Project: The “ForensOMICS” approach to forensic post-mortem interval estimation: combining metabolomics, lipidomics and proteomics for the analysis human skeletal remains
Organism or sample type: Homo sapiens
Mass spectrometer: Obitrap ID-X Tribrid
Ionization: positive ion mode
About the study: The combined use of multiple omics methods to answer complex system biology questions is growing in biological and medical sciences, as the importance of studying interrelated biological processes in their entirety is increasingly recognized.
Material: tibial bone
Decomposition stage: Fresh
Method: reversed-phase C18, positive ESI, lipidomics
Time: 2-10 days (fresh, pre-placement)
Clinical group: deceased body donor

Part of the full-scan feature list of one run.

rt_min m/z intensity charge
9.00 932.7150 3.3e5 -
9.00 622.4405 3.1e5 -
9.01 839.7003 1.5e6 -
9.01 795.6109 1.0e6 1
9.01 711.5972 4.9e5 -
9.01 857.7070 3.1e5 -
9.02 728.6404 5.7e5 1
9.02 853.6953 4.1e5 -
9.02 829.6744 3.8e5 -
9.03 826.6754 4.6e5 -
9.03 716.6197 2.8e5 -
9.04 763.6278 4.1e5 -
9.05 721.5746 4.6e5 -
9.05 882.6882 3.6e5 -
9.05 761.5891 3.4e5 -
9.05 725.6129 3.2e5 -
9.05 1018.8251 3.2e5 -
9.06 710.5936 1.1e6 -
9.06 843.7092 9.4e5 -
9.06 880.7215 8.2e5 -
9.06 740.6372 7.0e5 -
9.06 744.6479 6.4e5 1
9.06 846.7179 4.2e5 -
9.06 819.6338 3.4e5 -
9.06 1030.7879 3.0e5 -
9.07 782.6866 1.5e6 1
9.07 736.6095 1.4e6 -
9.07 914.7629 7.6e5 1
9.07 498.4314 7.6e5 -
9.07 834.7173 5.0e5 -
9.07 861.7366 4.7e5 -
9.07 958.7346 3.4e5 -
9.09 726.6248 3.9e5 -
9.09 1008.8062 3.3e5 -
9.09 789.6112 3.2e5 -
9.10 927.7297 1.3e6 -
9.10 1014.7965 9.1e5 -
9.10 907.6996 8.4e5 1
9.10 737.6130 7.8e5 -
9.10 1032.8438 6.4e5 1
9.10 964.7163 5.1e5 1
9.10 1184.8456 4.7e5 -
9.10 876.6621 4.4e5 -
9.10 620.4378 4.3e5 -
9.10 660.9870 3.9e5 -
9.10 832.6339 3.7e5 -
9.10 629.4685 3.7e5 -
9.10 551.5045 3.6e5 -
9.10 908.7472 3.5e5 -
9.10 684.5635 3.2e5 -
9.10 541.4149 3.1e5 -
9.10 1053.7705 2.9e5 -
9.11 1004.8127 1.3e6 1
9.11 844.7040 8.9e5 -
9.11 864.7286 5.7e5 1
9.11 882.7371 5.7e5 -
9.11 685.4993 4.5e5 -
9.11 885.7174 4.3e5 -
9.11 1186.0186 4.3e5 1
9.11 532.3856 4.1e5 -
9.11 879.6661 3.6e5 -
9.11 801.6212 3.1e5 -
9.11 756.0338 1.4e6 2
9.11 792.5638 1.2e6 -
9.11 703.5413 1.1e6 -
9.11 762.6259 1.1e6 -
9.11 814.5762 1.1e6 -
9.11 1124.8244 9.3e5 -
9.11 962.8069 8.8e5 1
9.11 836.5900 8.5e5 -
9.11 982.7934 8.1e5 -
9.11 879.6117 7.8e5 1
9.11 1140.8196 6.2e5 1
9.11 967.7192 5.7e5 -
9.11 791.5938 5.4e5 -
9.11 591.4970 4.7e5 -
9.11 713.0110 4.6e5 -
9.11 881.6839 4.4e5 -
9.11 923.6382 4.3e5 2
9.11 673.4946 4.0e5 -
9.11 945.6512 3.9e5 -
9.11 690.6032 3.7e5 -
9.11 773.6220 3.6e5 -
9.11 887.6097 3.5e5 2
9.11 815.0782 3.5e5 -
9.11 785.6275 3.4e5 -
9.11 760.5790 3.3e5 -
9.11 616.4907 3.0e5 -
9.12 798.6792 1.3e6 -
9.12 540.4114 1.0e6 -
9.12 586.5413 8.3e5 -
9.12 854.7060 8.3e5 1
9.12 750.6252 7.9e5 1
9.12 822.0729 7.5e5 -
9.12 1008.7406 6.6e5 1
9.12 475.4156 5.6e5 -
9.12 432.2813 5.2e5 -
9.12 528.4073 4.6e5 -
9.12 761.5884 3.9e5 -
9.12 702.5008 3.5e5 -
9.12 883.7012 3.3e5 -
9.12 633.4862 3.3e5 -
9.13 641.5864 1.5e6 -
9.13 901.6259 9.8e5 2
9.13 595.5304 8.2e5 1
9.13 858.6027 6.8e5 -
9.13 865.5969 5.9e5 -
9.13 936.7907 5.8e5 1
9.13 425.3678 5.3e5 -
9.13 438.3435 4.6e5 -
9.13 771.0527 3.9e5 -
9.13 395.3572 3.9e5 -
9.13 922.6681 3.6e5 -
9.13 510.4010 3.6e5 -
9.15 759.6118 4.2e5 -
9.15 580.4303 3.1e5 -
9.16 819.6328 5.6e5 -
9.17 621.5459 1.7e6 1
9.17 988.8199 1.5e6 1
9.17 787.6062 1.5e6 1
9.17 968.7544 9.4e5 -
9.17 646.5777 4.2e5 -
9.17 866.0990 3.8e5 -
9.17 705.4988 3.4e5 -
9.17 488.3593 2.8e5 -
9.18 911.7343 8.1e5 -
9.18 861.6697 4.1e5 -
9.18 622.1053 4.1e5 -
9.18 881.7233 3.6e5 -
9.18 500.3805 2.8e5 -
9.18 891.7089 2.7e5 -
9.20 698.6090 1.6e6 1
9.20 813.6213 1.5e6 1
9.20 726.6387 1.0e6 -
9.20 969.8137 8.4e5 -
9.20 712.5107 7.8e5 -
9.20 1016.8522 7.5e5 -
9.20 941.7050 5.8e5 -
9.20 845.6479 5.5e5 -
9.20 983.7985 5.2e5 -
9.20 698.2559 5.1e5 -
9.20 917.7250 4.8e5 -
9.20 699.2571 4.5e5 -
9.20 658.4755 4.0e5 -
9.21 996.7877 1.2e6 1
9.21 1015.8003 6.2e5 -
9.21 1022.8214 4.4e5 -
9.21 1013.7845 3.2e5 -
9.21 760.5421 3.1e5 -
9.22 592.7549 5.2e5 -
9.23 933.7148 1.1e6 -
9.23 727.6420 6.3e5 -
9.23 932.7035 4.4e5 -
9.23 532.3856 3.8e5 -
9.23 995.7736 3.7e5 -
9.23 638.9739 2.9e5 -
9.24 896.7531 1.7e6 1
9.24 776.6408 1.5e6 1
9.24 785.6680 1.4e6 1
9.24 969.7387 5.5e5 -
9.24 904.6938 5.0e5 -
9.24 1017.8557 4.1e5 -
9.24 927.8000 3.9e5 -
9.24 1053.7723 3.4e5 -
9.24 806.6486 3.2e5 -
9.24 816.6371 2.9e5 -
9.25 998.8017 1.5e6 -
9.25 994.8273 1.4e6 1
9.25 834.6822 1.1e6 -
9.25 916.7232 6.3e5 -
9.25 943.7250 5.3e5 -
9.25 1033.8477 4.0e5 -
9.25 1050.8530 3.5e5 -
9.25 692.6198 3.0e5 -
9.25 744.6509 2.7e5 -
9.26 802.6557 1.1e6 1
9.26 862.7134 8.9e5 1
9.27 578.5870 1.2e6 1
9.27 816.6723 3.9e5 -
9.28 592.4203 3.8e5 -
9.29 512.4470 8.6e5 1
9.29 760.5791 3.2e5 -
9.29 1042.8277 3.0e5 -
9.30 754.6192 6.1e5 1
9.31 842.6891 7.9e5 1
9.31 1018.8244 4.4e5 1
9.31 580.4296 4.1e5 -
9.31 616.5644 4.1e5 -
9.31 1053.7703 2.8e5 -
9.32 833.7064 1.5e6 -
9.32 779.6595 1.3e6 -
9.32 1000.8163 1.3e6 -
9.32 668.5961 1.2e6 1
9.32 691.6719 1.0e6 1
9.32 890.7448 6.3e5 -
9.32 905.6887 6.3e5 1
9.32 1024.8247 5.0e5 1
9.33 1136.8032 8.2e5 1
9.33 888.7300 4.8e5 -
9.33 364.3430 3.4e5 -
9.34 823.6702 9.8e5 -
9.34 519.0434 4.7e5 -
9.34 914.7501 4.0e5 -
9.34 865.7319 3.7e5 -
9.34 975.7259 3.1e5 -
9.35 853.7310 1.6e6 -
9.35 894.7387 1.5e6 -
9.35 539.0507 3.9e5 -
9.35 682.9998 3.8e5 -
9.35 513.8897 3.8e5 -
9.35 1026.8334 3.6e5 -
9.35 891.7486 3.5e5 -
9.35 959.7522 2.9e5 -
9.36 825.7009 1.5e6 -
9.36 887.7478 7.3e5 -
9.36 829.6537 3.9e5 -
9.36 665.6565 3.4e5 -
9.36 576.4116 3.0e5 -
9.36 629.5038 3.0e5 -
9.36 1097.7980 2.9e5 -
9.37 856.7042 1.4e6 1
9.37 847.7219 1.1e6 -
9.37 999.8052 9.8e5 -
9.37 642.5804 6.2e5 1
9.37 524.3759 3.3e5 -
9.38 931.6996 7.1e5 -
9.38 568.4014 3.4e5 -
9.38 889.7336 2.7e5 -
9.41 745.5941 3.5e5 -
9.42 912.7610 1.4e6 1
9.42 854.7063 5.0e5 1
9.42 959.7524 3.4e5 -
9.42 1013.7881 3.0e5 -
9.42 917.7640 2.9e5 -
9.43 771.6115 1.7e6 1
9.43 826.7081 1.0e6 -
9.43 636.7816 2.7e5 -
9.45 607.0959 4.3e5 -
9.46 819.6904 1.4e6 -
9.46 855.6686 9.9e5 1
9.46 985.7671 7.1e5 -
9.46 882.7323 5.0e5 -
9.46 534.0532 3.7e5 -
9.47 883.6987 8.6e5 -
9.47 916.7620 4.3e5 -
9.47 915.7041 4.0e5 -
9.48 808.7025 1.5e6 1
9.48 854.7428 1.4e6 -
9.48 1009.8457 1.2e6 -
9.48 1035.8631 1.2e6 -
9.48 1016.8100 7.6e5 -
9.48 837.7353 5.5e5 -
9.48 797.6983 5.1e5 -
9.48 466.3751 3.6e5 -
9.48 558.4189 2.9e5 -
9.48 950.7437 2.9e5 -
9.49 832.2413 9.1e5 1
9.49 493.3901 3.3e5 -
9.49 673.4946 3.3e5 -
9.49 698.6089 3.2e5 -
9.49 897.6580 3.2e5 -
9.49 841.6912 2.9e5 -
9.49 1053.7703 2.7e5 -
9.50 981.8133 1.6e6 -
9.50 855.7473 7.1e5 -
9.50 773.6197 4.8e5 -
9.50 539.3849 4.5e5 -
9.50 629.4678 4.0e5 -
9.50 842.6948 3.2e5 -
9.50 815.0786 2.9e5 -
9.50 585.4775 2.7e5 -
9.51 943.7533 3.6e5 -
9.51 519.0438 3.4e5 -
9.51 497.4255 2.9e5 -
9.52 797.6271 1.4e6 1
9.52 823.7169 6.9e5 -
9.52 596.5987 5.1e5 -
9.52 816.6393 5.0e5 -
9.52 924.1403 4.6e5 -
9.52 510.4373 4.5e5 -
9.52 549.0640 3.6e5 -
9.52 996.7327 2.9e5 -
9.53 666.6407 5.5e5 1
9.53 1017.8134 4.0e5 -
9.53 554.0604 2.9e5 -
9.55 648.6298 8.3e5 1
9.55 621.7711 4.4e5 -
9.55 524.3756 3.2e5 3
9.55 813.6598 2.9e5 -
9.56 966.8295 1.4e6 1
9.56 938.8013 1.2e6 -
9.56 908.7032 1.2e6 -
9.56 798.6821 9.7e5 -
9.56 976.7579 7.4e5 -
9.56 1011.7839 7.3e5 1
9.56 945.6521 4.2e5 -
9.56 636.4470 3.9e5 3
9.56 849.7380 3.4e5 -
9.56 1033.8454 3.3e5 -
9.57 593.5989 7.6e5 1
9.57 902.6332 4.0e5 -
9.57 578.4142 3.8e5 -
9.57 864.7574 3.3e5 -
9.58 616.6037 1.0e6 1
9.58 803.7003 7.8e5 1
9.58 541.4512 3.2e5 -
9.58 576.4115 3.1e5 -
9.58 884.6969 2.9e5 -
9.58 717.5213 2.7e5 -
9.59 799.6833 1.1e6 1
9.59 680.5833 4.0e5 -
9.59 842.6833 3.9e5 -
9.59 898.7623 3.4e5 -
9.59 1024.8265 3.4e5 -
9.59 550.4198 3.4e5 -
9.59 640.6249 3.3e5 -
9.59 739.6284 2.8e5 -
9.59 656.5967 2.7e5 -
9.59 965.7188 2.7e5 -
9.59 863.7517 1.5e6 -
9.59 890.7724 8.5e5 -
9.59 969.7715 7.7e5 -
9.59 936.7698 7.1e5 -
9.59 865.6889 6.5e5 1
9.59 870.7205 5.9e5 -
9.59 533.7186 5.2e5 -
9.59 638.6568 5.1e5 -
9.59 920.6892 5.1e5 -
9.59 944.7958 5.1e5 -
9.59 880.6162 4.7e5 -
9.59 706.5989 4.5e5 -
9.59 622.1056 4.0e5 -
9.59 996.8434 3.8e5 -
9.59 510.4010 3.7e5 -
9.59 923.6747 3.6e5 -
9.59 744.5840 3.6e5 -
9.59 483.8797 3.5e5 -
9.59 438.3438 3.3e5 -
9.59 1097.7977 3.2e5 -
9.59 541.4148 3.0e5 -
9.59 488.3598 2.9e5 -
9.61 738.6253 5.5e5 -
9.61 887.6106 5.0e5 -
9.61 580.4303 3.4e5 -
9.61 1141.8221 2.8e5 -
9.62 968.8115 1.4e6 -
9.62 534.0533 2.8e5 -
9.63 590.5877 6.8e5 1
9.63 1020.8705 5.7e5 -
9.63 843.7174 3.9e5 -
9.63 572.4641 3.4e5 -
9.63 640.5368 3.2e5 -
9.63 866.5988 3.1e5 -
9.64 910.7165 7.5e5 -
9.64 822.5740 4.1e5 -
9.64 539.0505 3.1e5 -
9.64 756.6705 3.0e5 -
9.64 837.0920 3.0e5 -
9.65 519.3778 4.3e5 -
9.66 951.7037 3.6e5 -
9.66 952.7598 1.6e6 -
9.66 995.7876 1.0e6 -
9.66 926.7992 8.9e5 1
9.66 782.6857 8.1e5 1
9.66 796.6655 5.8e5 1
9.66 917.7924 3.9e5 -
9.66 1032.8448 3.3e5 -
9.66 497.4252 3.1e5 -
9.67 839.7156 6.0e5 -
9.69 772.2743 8.1e5 1
9.69 949.6889 5.4e5 1
9.69 470.3510 2.8e5 -
9.71 978.7750 8.7e5 1
9.71 872.7343 8.6e5 -
9.71 1001.8206 7.0e5 1
9.71 994.8264 5.4e5 -
9.71 790.6568 3.6e5 -
9.71 880.6157 3.4e5 -
9.71 616.4898 2.9e5 -
9.72 962.8314 1.2e6 -
9.72 864.7282 1.2e6 1
9.72 818.6865 8.1e5 -
9.72 969.8167 5.3e5 1
9.72 1053.7699 3.4e5 -
9.72 733.5518 3.1e5 -
9.72 778.6555 2.9e5 -
9.72 629.5028 2.9e5 -
9.72 892.7575 1.5e6 1
9.72 844.7027 8.9e5 1
9.72 758.6660 6.9e5 1
9.72 786.6973 6.5e5 1
9.72 580.4304 3.4e5 -
9.72 859.1048 3.1e5 -
9.72 922.6682 2.7e5 -
9.73 548.3939 6.0e5 -
9.73 1017.8146 3.6e5 -
9.74 871.7384 4.0e5 -
9.74 951.7235 3.3e5 -
9.75 724.6245 6.9e5 1
9.75 892.7082 6.1e5 -
